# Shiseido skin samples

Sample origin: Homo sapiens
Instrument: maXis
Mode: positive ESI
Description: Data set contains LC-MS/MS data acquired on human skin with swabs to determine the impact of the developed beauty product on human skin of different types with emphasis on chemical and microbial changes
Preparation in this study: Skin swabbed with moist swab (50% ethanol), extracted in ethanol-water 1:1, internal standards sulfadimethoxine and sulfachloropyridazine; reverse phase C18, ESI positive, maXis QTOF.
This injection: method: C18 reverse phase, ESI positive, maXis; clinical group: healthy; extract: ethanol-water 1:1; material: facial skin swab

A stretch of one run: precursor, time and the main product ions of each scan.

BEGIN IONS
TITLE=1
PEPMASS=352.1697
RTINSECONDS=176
352.175 100
350.179 10
338.872 11
331.167 23
327.148 12
321.160 12
276.019 11
273.032 12
245.049 9
237.060 14
207.057 10
133.086 14
120.082 11
101.057 14
END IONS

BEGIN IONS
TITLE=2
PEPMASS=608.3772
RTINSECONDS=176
608.385 100
593.366 5
592.359 8
591.361 36
415.254 2
371.230 2
327.200 2
265.161 2
221.137 4
177.110 7
175.098 2
133.086 19
117.093 2
89.059 5
END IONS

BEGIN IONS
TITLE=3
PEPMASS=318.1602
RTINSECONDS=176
318.163 100
316.161 7
315.690 2
308.177 2
307.139 2
301.077 2
295.139 2
290.895 2
283.178 2
225.892 3
216.981 2
213.032 1
177.112 2
133.089 3
END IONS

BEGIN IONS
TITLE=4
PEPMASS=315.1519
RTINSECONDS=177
315.156 100
307.168 3
293.142 12
277.098 6
251.077 3
240.114 4
233.066 5
207.054 5
196.085 4
189.043 5
161.064 6
133.106 2
133.085 7
89.059 8
END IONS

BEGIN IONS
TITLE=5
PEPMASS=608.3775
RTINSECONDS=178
608.385 100
593.362 2
592.367 10
591.361 51
573.355 2
547.330 2
485.303 3
265.162 2
239.145 2
221.140 2
177.110 7
134.088 3
133.085 20
89.062 3
END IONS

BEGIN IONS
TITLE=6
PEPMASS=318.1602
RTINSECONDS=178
318.163 100
316.657 10
316.155 15
308.917 5
305.166 7
278.098 5
264.118 5
255.969 5
242.902 6
219.100 5
193.079 6
183.077 5
161.064 6
89.058 5
END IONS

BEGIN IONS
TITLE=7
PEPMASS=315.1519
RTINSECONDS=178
315.154 100
307.180 8
293.139 15
272.049 5
269.126 6
269.101 6
268.913 5
258.122 5
216.118 5
196.084 12
189.048 11
144.077 9
133.084 17
89.062 14
END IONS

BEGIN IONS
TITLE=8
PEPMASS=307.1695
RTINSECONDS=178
305.243 22
305.160 100
296.961 22
283.177 34
245.869 26
216.107 18
210.111 23
177.113 33
173.071 23
144.075 38
135.103 22
117.081 21
101.057 20
80.055 33
END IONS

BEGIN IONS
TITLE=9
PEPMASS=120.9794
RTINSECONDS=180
120.981 33
102.969 86
100.035 28
97.007 32
88.021 28
84.959 100
END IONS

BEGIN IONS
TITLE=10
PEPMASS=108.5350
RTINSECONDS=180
90.947 71
89.969 66
87.899 45
87.003 100
END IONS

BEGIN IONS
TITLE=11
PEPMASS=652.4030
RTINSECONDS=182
652.412 100
637.450 1
637.384 3
636.393 6
635.387 18
429.331 1
415.256 2
392.823 1
327.200 2
266.162 1
221.143 2
177.111 11
133.085 12
89.060 6
END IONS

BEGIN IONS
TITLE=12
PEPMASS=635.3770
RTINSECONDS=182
635.382 100
609.284 23
579.752 36
566.316 31
545.107 22
541.186 27
265.164 24
239.148 24
221.144 39
177.113 65
175.101 23
133.083 74
131.072 29
89.058 35
END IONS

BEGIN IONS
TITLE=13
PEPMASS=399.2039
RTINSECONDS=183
397.393 50
397.195 55
396.705 68
396.070 51
381.934 59
380.986 63
366.956 100
362.878 71
361.188 70
355.050 52
314.882 79
308.810 61
184.175 69
85.061 78
END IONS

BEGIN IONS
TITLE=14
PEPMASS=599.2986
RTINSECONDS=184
599.304 100
578.885 11
552.457 12
533.219 9
500.442 11
482.775 17
468.877 18
466.811 17
458.829 14
453.313 10
439.806 9
428.828 10
330.046 11
293.133 9
END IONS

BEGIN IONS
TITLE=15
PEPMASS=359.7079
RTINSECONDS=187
331.204 69
293.071 64
284.136 64
277.096 51
263.082 100
262.912 62
259.998 53
233.068 54
218.108 100
216.063 45
209.048 47
203.038 46
106.024 54
89.056 99
END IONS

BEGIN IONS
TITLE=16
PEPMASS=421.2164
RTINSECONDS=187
412.869 53
400.979 100
361.187 53
330.819 57
315.019 49
305.122 59
297.839 70
295.869 61
245.065 68
227.053 56
205.086 71
177.119 75
133.081 94
107.087 83
END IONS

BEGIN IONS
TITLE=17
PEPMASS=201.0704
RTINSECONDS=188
201.072 100
194.969 9
189.117 7
182.983 11
176.985 7
174.986 13
173.998 13
95.084 8
END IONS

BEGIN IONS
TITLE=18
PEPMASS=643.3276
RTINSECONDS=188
643.332 100
624.880 15
614.801 25
602.708 20
562.790 19
562.719 19
540.895 14
504.913 16
470.264 30
455.502 20
425.270 17
422.797 19
364.904 15
317.878 20
END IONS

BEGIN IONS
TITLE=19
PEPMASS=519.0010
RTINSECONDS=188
516.517 26
507.573 24
507.497 100
498.659 22
498.490 62
481.273 34
480.478 23
420.917 23
417.764 23
405.493 29
379.766 25
352.369 26
349.979 24
305.159 33
END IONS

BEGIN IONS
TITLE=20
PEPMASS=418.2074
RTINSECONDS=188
418.210 83
415.690 59
394.178 53
392.692 94
348.660 65
331.896 60
304.113 54
277.093 100
207.050 79
177.110 61
170.100 52
145.107 51
133.086 59
89.058 93
END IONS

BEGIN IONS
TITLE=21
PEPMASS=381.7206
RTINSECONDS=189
373.712 12
373.216 55
359.187 16
283.187 11
277.094 28
262.124 27
233.068 27
222.145 11
189.040 13
188.102 13
177.112 26
133.085 100
89.062 35
87.041 14
END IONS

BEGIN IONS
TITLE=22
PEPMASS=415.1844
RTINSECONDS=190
392.691 34
392.184 100
384.198 12
381.699 16
359.687 10
326.249 15
326.146 14
306.145 12
234.074 23
233.064 24
225.061 10
207.049 17
189.047 16
131.069 13
END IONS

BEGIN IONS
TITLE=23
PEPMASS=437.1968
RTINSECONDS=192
415.214 11
414.704 35
414.197 100
406.218 11
404.215 10
403.709 13
403.216 36
392.187 14
277.096 19
252.087 5
251.076 25
233.066 23
207.055 8
189.044 16
END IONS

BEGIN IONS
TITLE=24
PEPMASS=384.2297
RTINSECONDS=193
355.224 13
331.228 13
325.181 15
301.863 13
292.978 16
265.160 17
199.127 19
177.111 37
164.104 19
155.102 19
133.084 100
124.077 14
111.072 27
89.060 37
END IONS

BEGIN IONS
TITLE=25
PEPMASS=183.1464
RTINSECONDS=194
183.150 100
177.985 10
173.082 9
172.966 15
160.979 10
159.985 10
159.965 11
157.144 12
156.138 91
155.152 12
136.120 8
133.979 14
113.957 10
100.076 34
END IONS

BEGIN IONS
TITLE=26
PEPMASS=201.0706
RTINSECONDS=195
201.072 86
189.039 18
184.964 9
184.150 12
184.033 3
183.145 100
156.140 21
END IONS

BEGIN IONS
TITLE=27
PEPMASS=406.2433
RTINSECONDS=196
371.224 8
327.207 6
309.197 5
283.175 10
265.162 8
239.149 5
223.151 5
221.138 12
177.111 72
134.090 6
133.086 100
107.071 6
90.065 6
89.059 74
END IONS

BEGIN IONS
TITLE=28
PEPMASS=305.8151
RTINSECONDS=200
305.819 100
293.134 22
287.917 14
284.140 19
277.092 14
262.122 35
251.855 29
240.119 23
235.003 22
222.069 19
217.942 22
211.067 21
209.070 16
84.957 17
END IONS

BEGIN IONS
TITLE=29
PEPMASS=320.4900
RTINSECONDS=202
295.112 28
291.888 31
284.138 29
277.094 29
263.933 37
240.110 57
233.072 100
218.959 31
218.100 28
205.921 31
189.042 34
187.030 40
183.075 30
131.146 39
END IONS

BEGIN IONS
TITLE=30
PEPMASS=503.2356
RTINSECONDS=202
498.532 14
481.238 28
480.733 26
480.241 100
472.252 26
470.246 15
469.746 37
469.247 33
458.224 12
348.155 15
284.130 12
260.154 11
251.080 19
233.068 44
END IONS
